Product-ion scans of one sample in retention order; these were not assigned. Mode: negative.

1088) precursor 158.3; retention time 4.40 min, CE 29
157.1	20
158.1	100

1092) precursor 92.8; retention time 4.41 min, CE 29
73.0	1
92.8	100

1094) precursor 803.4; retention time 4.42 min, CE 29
727.5	2
771.5	100
772.5	23

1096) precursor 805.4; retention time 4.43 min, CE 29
771.5	100
772.4	44
773.4	12

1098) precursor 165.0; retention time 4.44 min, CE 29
60.9	3
71.8	3
72.8	3
73.8	11
74.8	11
75.8	5
86.8	6
92.8	9
99.9	2
101.0	9
101.9	9
102.9	4
106.0	2
114.9	2
117.9	5
118.9	3
120.9	15
131.9	5
132.8	25
134.0	4
134.9	3
135.7	11
136.8	51
146.9	100
147.9	11
148.9	39
149.9	5
165.0	20

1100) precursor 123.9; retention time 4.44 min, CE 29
59.7	11
61.6	62
79.6	53
80.9	4
90.8	12
91.9	2
94.9	2
96.7	3
104.6	7
123.8	100

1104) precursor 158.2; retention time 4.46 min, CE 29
113.0	1
158.1	100

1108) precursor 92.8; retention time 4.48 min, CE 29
92.1	19
92.8	100

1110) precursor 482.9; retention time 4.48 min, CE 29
172.9	5
190.9	3
233.0	4
242.0	7
255.2	4
321.3	4
329.2	4
337.3	4
348.8	3
350.4	4
351.3	3
359.3	4
363.5	12
385.2	3
398.5	4
401.3	9
420.4	4
421.8	4
439.0	100
446.2	9
447.3	10
448.6	6
450.6	8
452.3	7
460.2	8
461.1	4
463.3	15
464.6	4

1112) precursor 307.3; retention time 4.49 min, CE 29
121.0	4
185.0	22
209.1	7
211.0	6
235.1	42
236.1	4
289.2	100
290.3	6

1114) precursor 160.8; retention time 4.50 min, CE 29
58.7	7
70.8	6
72.9	26
80.6	2
82.8	12
84.9	11
86.3	4
88.7	15
96.9	14
98.8	5
100.2	2
100.8	31
102.7	8
111.8	3
112.9	16
114.9	10
116.0	6
116.9	100
129.9	11
130.8	45
132.1	4
132.9	46
141.1	2
142.9	15
161.0	21

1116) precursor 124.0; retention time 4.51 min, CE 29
59.5	6
61.6	52
78.6	4
79.6	52
90.8	7
91.8	3
92.9	4
97.0	2
103.7	3
104.8	5
123.7	100

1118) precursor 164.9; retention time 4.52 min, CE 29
60.8	4
71.7	3
73.8	8
74.8	11
75.9	4
83.8	3
86.8	8
92.9	10
100.0	4
101.1	6
101.9	11
102.8	6
118.0	5
119.0	4
120.0	4
121.0	16
122.0	3
131.9	5
132.8	19
135.2	3
136.0	15
137.0	41
146.8	100
147.7	8
148.8	30
149.8	4
150.7	3
164.9	16

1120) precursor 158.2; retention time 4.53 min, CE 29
139.0	1
158.0	100

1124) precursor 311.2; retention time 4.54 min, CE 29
267.2	85
268.3	15
284.2	5
292.6	18
293.3	100
294.2	33

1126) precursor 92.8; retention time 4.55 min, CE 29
73.9	1
92.7	100

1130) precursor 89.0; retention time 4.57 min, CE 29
87.9	24
88.9	100

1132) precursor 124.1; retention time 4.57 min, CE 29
59.7	11
61.8	79
79.2	9
79.8	31
80.9	4
90.8	17
96.8	19
103.9	2
104.8	8
123.9	100

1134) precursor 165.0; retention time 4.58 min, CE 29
59.9	3
60.9	6
72.9	2
73.8	16
74.8	9
75.9	3
83.7	3
86.7	5
92.9	8
99.7	3
100.7	11
101.8	20
102.8	6
117.9	3
119.9	3
121.0	13
121.9	2
131.9	6
133.0	16
134.0	4
135.0	2
135.9	15
136.9	44
146.9	100
147.8	10
148.9	32
150.0	5
164.8	16

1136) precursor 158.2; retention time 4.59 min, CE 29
113.0	1
128.8	1
143.0	1
158.0	100

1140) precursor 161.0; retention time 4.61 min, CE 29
58.8	12
70.8	10
72.9	16
80.8	3
82.7	8
84.9	10
86.8	5
88.8	17
96.8	14
97.9	4
98.8	6
100.2	5
100.9	42
101.8	3
102.8	7
112.9	36
114.9	15
116.2	14
116.9	100
117.9	4
124.8	4
129.8	12
130.9	70
132.0	6
132.9	61
142.0	4
142.9	20
161.0	26

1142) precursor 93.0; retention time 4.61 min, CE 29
59.9	1
73.9	1
92.7	100

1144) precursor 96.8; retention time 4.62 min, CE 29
52.7	3
96.8	100

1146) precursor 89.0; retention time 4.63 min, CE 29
87.9	24
88.7	100

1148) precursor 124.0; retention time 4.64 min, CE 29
59.7	5
61.8	47
79.1	5
79.7	30
80.9	2
90.5	9
96.9	9
104.0	2
104.9	10
106.0	3
124.0	100

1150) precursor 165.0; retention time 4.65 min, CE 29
60.8	4
70.7	3
71.9	4
73.7	11
74.8	13
75.8	5
86.8	5
92.8	9
99.6	5
101.0	9
101.9	17
102.9	7
105.9	2
117.9	4
118.9	2
119.8	4
121.0	14
121.7	4
131.8	4
132.7	12
135.0	6
135.9	15
137.0	54
146.8	100
147.8	10
148.9	38
149.7	4
164.9	25

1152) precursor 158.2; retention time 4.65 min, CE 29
112.9	1
114.9	1
128.9	1
139.1	1
158.0	100

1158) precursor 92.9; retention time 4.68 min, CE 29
73.0	1
92.8	100

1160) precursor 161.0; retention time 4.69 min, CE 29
58.6	5
70.9	5
72.8	21
80.7	3
82.8	8
84.7	8
86.7	6
88.8	16
96.9	10
98.7	7
100.8	25
102.8	6
112.8	21
113.9	3
114.9	9
116.7	100
117.8	6
124.9	9
128.9	4
129.9	7
130.9	38
132.8	62
142.7	14
160.8	22

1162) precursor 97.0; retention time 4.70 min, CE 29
52.6	3
96.7	100

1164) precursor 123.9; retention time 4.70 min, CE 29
59.7	10
61.7	81
79.0	8
79.7	41
90.6	12
96.8	7
103.9	8
104.9	7
123.9	100

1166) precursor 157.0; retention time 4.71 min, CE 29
156.9	100

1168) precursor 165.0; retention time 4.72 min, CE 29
59.8	5
60.8	3
70.8	3
71.7	4
73.9	10
74.8	15
75.8	5
86.9	6
92.9	11
99.9	4
100.8	9
101.9	17
102.8	8
104.8	3
118.0	8
119.3	6
120.1	5
121.0	13
132.0	8
133.0	23
136.0	21
137.0	47
145.9	4
146.9	100
147.8	11
148.8	39
149.9	7
164.9	23

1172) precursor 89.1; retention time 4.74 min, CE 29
71.1	1
88.8	100

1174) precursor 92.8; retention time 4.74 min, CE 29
91.9	14
92.8	100

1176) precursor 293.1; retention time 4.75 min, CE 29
221.2	33
236.0	100

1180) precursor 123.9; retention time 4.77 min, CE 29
59.7	6
61.7	46
79.7	25
90.9	7
104.8	10
105.9	2
123.9	100

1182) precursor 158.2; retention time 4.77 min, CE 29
112.9	1
113.9	1
114.9	1
138.9	1
158.1	100

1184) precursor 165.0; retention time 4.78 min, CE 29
59.8	3
60.8	6
71.7	4
73.7	19
74.9	12
75.9	5
83.8	4
90.9	4
92.8	8
99.9	3
100.9	7
101.8	14
102.9	9
105.9	3
118.0	4
121.0	14
121.8	4
131.8	7
132.9	10
134.0	4
135.0	3
135.9	10
137.0	50
146.8	100
148.0	11
148.9	34
149.7	5
165.0	23

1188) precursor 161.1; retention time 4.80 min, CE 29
58.7	7
70.7	3
72.8	22
74.9	2
82.8	5
84.8	10
86.9	5
88.8	23
96.9	18
98.8	5
100.7	44
102.7	4
112.9	20
114.7	11
116.7	100
117.7	6
128.7	3
130.2	12
131.0	52
132.9	48
134.0	3
140.7	4
141.9	3
142.9	15
160.9	35

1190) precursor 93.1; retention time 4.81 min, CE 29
73.0	1
92.7	100

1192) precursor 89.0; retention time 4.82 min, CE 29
87.9	26
88.8	100

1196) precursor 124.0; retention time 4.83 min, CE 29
59.8	7
61.0	4
61.6	57
79.1	19
79.8	32
90.7	17
104.8	7
123.9	100

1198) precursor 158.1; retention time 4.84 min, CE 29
96.9	1
113.0	2
113.8	1
128.8	1
139.0	1
140.1	1
158.0	100

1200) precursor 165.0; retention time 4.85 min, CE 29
60.9	6
71.8	3
73.8	10
74.9	12
75.8	6
83.8	4
84.8	3
86.7	5
92.8	13
100.1	4
100.8	8
101.8	11
103.0	6
118.0	6
120.0	6
120.9	15
131.7	8
132.9	17
134.9	4
135.9	12
136.9	58
146.2	8
146.8	100
148.0	12
148.8	38
149.8	7
150.9	3
165.0	19

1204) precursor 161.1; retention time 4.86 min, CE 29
58.8	16
70.8	3
72.8	23
74.6	3
81.0	3
82.8	8
84.8	7
86.7	6
88.7	17
96.9	18
98.9	10
100.9	35
102.9	10
112.9	28
114.9	11
116.7	100
117.9	5
124.8	6
127.9	3
128.8	7
129.9	11
130.8	42
132.8	47
141.1	2
143.0	11
160.9	27

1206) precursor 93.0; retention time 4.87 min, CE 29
91.7	9
92.8	100

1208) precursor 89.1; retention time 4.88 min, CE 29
58.9	100

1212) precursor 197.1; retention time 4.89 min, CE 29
153.0	43
179.0	100
181.0	4

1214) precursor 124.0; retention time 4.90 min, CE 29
59.7	7
61.8	22
79.6	25
80.8	3
90.7	13
95.9	2
104.9	6
123.9	100

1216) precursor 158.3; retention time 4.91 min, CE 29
114.9	3
129.0	1
138.9	1
158.1	100

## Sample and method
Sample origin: Nicotiana tabacum
Run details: method: LC-MS negative ion mode, Thermo LTQ; strain: White Burley; material: leaf
Title: M-CMV infected Nicotiana tabacum
Repository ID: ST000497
